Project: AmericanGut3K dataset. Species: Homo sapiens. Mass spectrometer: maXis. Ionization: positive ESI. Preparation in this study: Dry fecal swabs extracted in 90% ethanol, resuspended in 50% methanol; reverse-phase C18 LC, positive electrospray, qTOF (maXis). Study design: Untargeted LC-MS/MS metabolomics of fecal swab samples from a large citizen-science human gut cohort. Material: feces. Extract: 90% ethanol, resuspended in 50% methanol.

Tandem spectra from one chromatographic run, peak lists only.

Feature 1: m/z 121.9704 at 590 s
tall, >40%: 84.059 121.968

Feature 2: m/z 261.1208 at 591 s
tall, >40%: 90.979 180.874 186.065 220.070 | medium, 10-40%: 192.178 202.992 219.107 232.125

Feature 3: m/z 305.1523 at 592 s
tall, >40%: 91.058 149.020 212.238 | medium, 10-40%: 190.017 226.125 264.966 302.304

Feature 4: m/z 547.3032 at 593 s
tall, >40%: 479.326 | medium, 10-40%: 480.329 545.380 | short, <10%: 106.971 158.964 211.045 217.080 354.709 355.183 431.359 461.418 480.293 480.365 481.323 483.140 527.406 544.372 544.972 545.453

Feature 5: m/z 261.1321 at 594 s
tall, >40%: 261.132 | medium, 10-40%: 189.079 | short, <10%: 116.992 148.074 151.056 173.097 191.979 198.211 220.174

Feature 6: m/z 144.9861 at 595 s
tall, >40%: 121.968 | medium, 10-40%: 131.963 144.984 | short, <10%: 85.042 103.954 104.047 122.974

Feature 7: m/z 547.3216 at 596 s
tall, >40%: 479.323 480.330 | medium, 10-40%: 311.140 544.405 544.901 545.361 | short, <10%: 124.940 149.009 214.156 242.922 309.131 310.992 311.301 312.156 326.293 346.238 391.245 474.260 543.914 544.564

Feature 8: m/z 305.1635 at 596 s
tall, >40%: 91.026 109.103 133.078 155.964 168.041 190.024 212.244 213.235 270.081 274.131 303.098 303.139

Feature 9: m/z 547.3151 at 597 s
tall, >40%: 479.323 547.312 | medium, 10-40%: 480.328 | short, <10%: 90.978 105.004 111.060 124.938 134.022 152.006 158.970 180.987 193.121 208.897 227.953 241.017 254.987 261.017 273.150 298.323 311.141 312.192 312.215 386.986 411.155 478.780 481.262 481.330 483.763 490.315 525.344 544.393 545.295 545.341 545.369 545.484 545.549

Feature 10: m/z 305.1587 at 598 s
tall, >40%: 305.157 | medium, 10-40%: 91.057 190.023 212.239 | short, <10%: 105.031 147.016 155.962 168.033 170.023 190.123 207.261 213.119 215.007 243.096 252.153 258.006 290.098

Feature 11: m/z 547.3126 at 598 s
tall, >40%: 479.323 547.317 | medium, 10-40%: 480.327 | short, <10%: 236.985 270.088 321.138 378.368 383.187 383.271 412.119 435.348 479.269 480.230 481.327 481.364 488.357 529.341 529.497 544.375 545.008 545.392

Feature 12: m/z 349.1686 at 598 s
tall, >40%: 173.087 176.937 226.111 253.138 304.260 334.200 347.164

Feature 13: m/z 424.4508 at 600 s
tall, >40%: 424.456 | medium, 10-40%: 226.950 | short, <10%: 90.977 123.118 190.902 195.112 218.926 223.113 228.243 256.259 256.887 257.266 272.060 284.302 290.022 305.007 319.196 330.929 379.835 380.299 387.001 422.380 422.432

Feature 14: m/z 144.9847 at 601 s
tall, >40%: 121.968 131.963 | medium, 10-40%: 144.983 | short, <10%: 85.042 86.063 102.074 103.960 104.048 123.969

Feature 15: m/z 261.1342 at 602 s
tall, >40%: 90.977 175.067 217.147 245.130

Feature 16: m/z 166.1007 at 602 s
tall, >40%: 124.087 166.099 | medium, 10-40%: 83.063 | short, <10%: 84.045 85.075 107.063 114.855 124.920 125.002 125.079 133.065 142.167 148.088

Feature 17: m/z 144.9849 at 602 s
tall, >40%: 121.968 131.963 144.984 | medium, 10-40%: 104.047 | short, <10%: 80.942 85.043 117.054 122.948 123.967 125.972 131.936

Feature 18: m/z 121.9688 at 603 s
tall, >40%: 121.967 122.074 122.099

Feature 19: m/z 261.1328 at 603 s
tall, >40%: 261.132 | short, <10%: 90.985 148.088 158.967 159.096 163.095 187.159 202.030 219.166

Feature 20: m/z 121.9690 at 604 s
tall, >40%: 121.970 122.098 | medium, 10-40%: 121.067 122.072

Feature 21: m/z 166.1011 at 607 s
tall, >40%: 124.089 166.099 | short, <10%: 84.047 123.073 125.075 138.093 148.092 149.074

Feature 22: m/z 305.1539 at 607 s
tall, >40%: 305.158 | short, <10%: 87.975 91.056 104.003 109.002 138.085 140.072 147.015 168.041 190.029 213.252 246.113 273.859 303.140

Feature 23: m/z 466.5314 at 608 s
tall, >40%: 466.536 | medium, 10-40%: 242.294 | short, <10%: 83.087 147.013 163.003 169.039 183.214 207.033 211.143 329.095 367.329 398.256 398.985 422.351 464.229 464.519

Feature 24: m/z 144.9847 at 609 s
tall, >40%: 121.968 | medium, 10-40%: 131.963 144.983 | short, <10%: 123.966

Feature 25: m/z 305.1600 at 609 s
tall, >40%: 305.159 | medium, 10-40%: 91.055 168.040 190.022 212.243 | short, <10%: 107.968 125.037 151.013 162.116 162.992 215.002 236.997 246.107 258.170 303.137

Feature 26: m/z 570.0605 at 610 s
tall, >40%: 147.015 570.058 | medium, 10-40%: 101.023 104.009 132.993 138.105 233.025 234.016 265.102 276.949 294.942 296.892 310.336 312.329 330.202 339.190 354.013 362.934 388.127 420.839 426.892 437.194 483.774 501.169 504.791 531.802 567.276 567.570 567.882 568.446

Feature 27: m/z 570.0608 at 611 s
tall, >40%: 570.055 | medium, 10-40%: 147.016 271.226 283.288 301.211 312.315 563.416 568.451 | short, <10%: 115.112 158.962 168.040 190.025 205.109 241.931 258.005 293.126 298.964 308.144 323.205 434.937 436.987 501.979 521.019 567.231 567.872 568.289 568.402

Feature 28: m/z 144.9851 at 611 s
tall, >40%: 121.968 | medium, 10-40%: 131.963 144.985 | short, <10%: 81.022 104.048

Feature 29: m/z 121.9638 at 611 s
tall, >40%: 121.969 | medium, 10-40%: 122.068 122.099 | short, <10%: 121.074

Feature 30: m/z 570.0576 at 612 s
tall, >40%: 570.062 | medium, 10-40%: 214.142 526.132 | short, <10%: 90.977 113.132 116.122 117.091 139.086 147.016 179.099 189.995 200.956 203.107 204.993 205.109 236.995 268.966 294.233 300.294 313.184 324.896 328.338 357.156 366.197 371.229 375.194 398.982 429.357 501.000 501.253 525.400 567.433 568.309

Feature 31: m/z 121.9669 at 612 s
tall, >40%: 121.968 | medium, 10-40%: 95.062 120.087

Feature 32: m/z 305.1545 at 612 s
tall, >40%: 305.157 | medium, 10-40%: 91.057 147.016 170.032 190.021 212.241 | short, <10%: 157.908 158.799 168.042 178.013 289.140 303.099 303.149 303.194

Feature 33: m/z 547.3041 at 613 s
tall, >40%: 479.321 | medium, 10-40%: 211.044 480.330 544.398 545.401 | short, <10%: 124.941 132.989 140.973 157.082 244.834 327.085 406.958 407.139 411.046 456.843 461.277 463.231 481.333 482.324 497.318 545.355

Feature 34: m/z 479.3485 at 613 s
tall, >40%: 124.939 233.032 311.125 431.351 | medium, 10-40%: 90.978 168.044 195.975 207.103 240.954 242.006 254.052 312.222 345.045 367.056 413.135 435.367 436.999 477.222

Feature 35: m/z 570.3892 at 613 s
tall, >40%: 570.390 | medium, 10-40%: 158.966 185.137 190.173 214.158 227.207 255.051 325.085 515.333 528.361 534.340 568.558 | short, <10%: 82.948 99.082 104.012 115.119 139.087 170.032 200.812 201.078 231.184 243.178 261.110 264.010 275.119 331.282 345.235 359.309 362.925 366.368 401.008 533.012 567.227 567.322 567.368 567.499

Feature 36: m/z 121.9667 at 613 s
tall, >40%: 121.967 | medium, 10-40%: 122.074 122.098 | short, <10%: 121.069

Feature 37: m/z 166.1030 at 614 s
tall, >40%: 124.088 | medium, 10-40%: 83.063 125.074 125.095 148.089 | short, <10%: 84.046 84.066 123.098 151.015

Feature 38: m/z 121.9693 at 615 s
tall, >40%: 121.968 | medium, 10-40%: 105.070

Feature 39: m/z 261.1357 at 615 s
tall, >40%: 261.133 | short, <10%: 90.977 203.130 218.128

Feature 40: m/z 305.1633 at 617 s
tall, >40%: 91.055 168.037 170.033 212.236 303.144 | medium, 10-40%: 92.059 151.016 158.972 180.080 213.233
